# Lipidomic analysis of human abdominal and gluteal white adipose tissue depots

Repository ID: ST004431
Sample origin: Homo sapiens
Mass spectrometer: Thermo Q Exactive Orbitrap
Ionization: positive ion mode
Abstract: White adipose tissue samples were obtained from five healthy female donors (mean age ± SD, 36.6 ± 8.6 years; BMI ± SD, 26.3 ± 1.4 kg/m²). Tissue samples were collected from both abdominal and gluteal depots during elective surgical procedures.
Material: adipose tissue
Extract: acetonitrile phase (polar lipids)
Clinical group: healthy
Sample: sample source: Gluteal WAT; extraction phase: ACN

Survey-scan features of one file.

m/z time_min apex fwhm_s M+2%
839.712 20.15 4.7e5 30 16
788.683 20.15 2.1e5 35 -
886.789 20.15 1.5e5 16 -
891.743 20.15 1.3e5 19 -
855.686 20.15 6.3e4 19 -
481.285 20.15 4.3e4 24 -
1063.805 20.19 3.1e5 11 -
402.825 20.23 4.7e4 19 -
684.614 20.23 4.4e4 19 -
737.556 20.28 4.9e5 16 -
860.772 20.28 3.4e5 21 22
865.727 20.28 3.1e5 19 -
809.744 20.28 2.8e5 35 -
814.699 20.28 2.2e5 46 -
429.844 20.28 5.1e4 38 -
746.564 20.28 5.1e4 16 -
575.126 20.28 4.7e4 35 -
732.601 20.32 2.3e5 16 -
950.818 20.32 8.6e4 16 -
267.158 20.32 5.5e4 27 -
371.885 20.32 5.4e4 40 -
372.167 20.37 5.0e4 40 -
337.216 20.37 4.6e4 38 -
924.804 20.41 3.6e5 19 -
929.759 20.41 2.9e5 19 -
945.732 20.41 7.5e4 13 -
553.461 20.41 6.4e4 38 -
417.302 20.46 6.2e4 91 -
615.457 20.46 6.1e4 67 -
356.389 20.46 5.5e4 35 -
255.196 20.46 5.2e4 24 -
782.725 20.50 3.8e5 19 -
898.788 20.50 3.6e5 16 -
903.743 20.50 3.2e5 16 -
787.679 20.50 3.0e5 40 -
532.883 20.50 5.9e4 64 -
637.469 20.50 5.6e4 30 -
808.740 20.55 4.8e5 40 -
813.696 20.55 4.6e5 38 -
478.179 20.55 5.7e4 70 -
699.597 20.55 5.1e4 19 -
341.233 20.55 5.1e4 22 -
333.335 20.55 4.9e4 43 -
427.246 20.59 5.6e4 110 -
833.243 20.59 5.2e4 13 -
1100.813 20.64 2.0e5 13 -
973.745 20.64 8.9e4 11 -
370.296 20.64 6.3e4 207 -
372.137 20.64 5.9e4 297 -
670.563 20.64 5.9e4 59 -
488.957 20.64 5.8e4 51 -
928.834 20.68 3.0e5 16 -
461.328 20.73 6.1e4 151 -
577.520 20.73 5.4e4 16 -
601.472 20.73 4.7e4 22 -
770.853 20.77 2.4e5 556 -
896.798 20.77 7.8e4 121 -
453.167 20.77 5.9e4 16 -
392.265 20.77 5.8e4 57 -
549.489 20.77 5.7e4 16 -
903.818 20.82 4.1e5 27 -
926.817 20.82 1.8e5 19 -
947.730 20.82 1.4e5 27 -
931.773 20.82 1.2e5 27 -
623.305 20.82 7.3e4 785 -
601.524 20.82 7.0e4 372 -
358.369 20.82 6.2e4 65 -
843.685 20.86 4.2e5 16 -
769.528 20.86 2.9e5 14 -
764.573 20.86 1.5e5 11 -
476.331 20.86 5.6e4 33 -
684.614 20.86 4.7e4 16 -
516.392 20.91 5.9e4 46 -
730.585 20.96 4.6e5 16 -
713.558 20.96 2.2e5 14 -
751.514 20.96 1.1e5 11 -
709.517 20.96 5.6e4 78 -
672.527 20.96 5.2e4 14 -
541.452 21.00 6.1e4 108 -
542.929 21.00 5.7e4 30 -
531.409 21.00 5.7e4 108 -
888.803 21.05 3.4e5 16 -
1138.324 21.05 3.2e5 8 -
698.594 21.05 6.0e4 302 -
400.828 21.05 5.9e4 49 -
648.464 21.05 5.5e4 22 -
659.515 21.05 4.9e4 19 -
893.759 21.09 2.9e5 13 -
817.671 21.09 1.4e5 11 -
470.333 21.09 6.1e4 65 -
282.280 21.09 5.4e4 24 -
290.867 21.09 5.4e4 70 -
481.285 21.09 4.4e4 19 -
372.167 21.14 7.0e4 169 -
665.462 21.14 6.3e4 145 -
638.310 21.14 5.7e4 33 -
415.107 21.14 5.2e4 148 -
699.598 21.14 5.2e4 13 -
263.165 21.14 4.9e4 33 -
575.126 21.14 4.6e4 35 -
